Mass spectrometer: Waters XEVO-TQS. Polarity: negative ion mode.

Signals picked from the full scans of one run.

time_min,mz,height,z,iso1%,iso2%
14.60,174.901,1.8e6,-,-,-
14.60,232.519,1.8e6,-,-,-
14.60,283.350,1.2e6,-,-,-
14.60,155.246,9.9e5,-,-,-
14.60,216.450,9.6e5,-,-,-
14.60,239.113,7.8e5,-,-,-
14.64,256.655,8.6e5,-,-,-
14.64,209.088,7.6e5,-,-,-
14.69,116.833,1.9e6,-,-,-
14.69,259.023,5.2e5,-,-,-
14.73,174.965,1.3e6,-,-,-
14.73,140.585,1.1e6,-,-,-
14.73,197.308,7.6e5,-,-,-
14.77,166.642,3.0e6,-,-,-
14.77,166.834,2.0e6,-,-,-
14.77,216.963,1.9e6,-,-,-
14.77,175.029,1.1e6,-,-,-
14.77,220.676,8.1e5,-,-,-
14.82,167.026,2.2e6,-,-,-
14.82,166.706,1.7e6,-,-,-
14.82,167.154,1.6e6,-,-,-
14.82,194.427,1.4e6,-,-,-
14.82,178.806,1.2e6,-,-,-
14.82,179.254,9.6e5,-,-,-
14.82,227.206,5.7e5,-,-,-
14.86,255.182,4.0e6,-,-,-
14.86,255.118,3.5e6,-,-,-
14.86,310.621,3.3e6,-,-,-
14.86,255.310,3.3e6,-,-,-
14.86,254.798,2.9e6,-,-,-
14.86,255.566,2.1e6,-,-,-
14.86,292.825,1.6e6,-,-,-
14.86,337.124,1.2e6,-,-,-
14.86,179.062,1.2e6,-,-,-
14.86,311.646,1.1e6,-,-,-
14.86,438.651,8.4e5,-,-,-
14.91,95.192,4.0e6,-,-,-
14.91,172.660,3.7e6,-,-,-
14.91,320.864,2.7e6,-,-,-
14.91,166.898,1.7e6,-,-,-
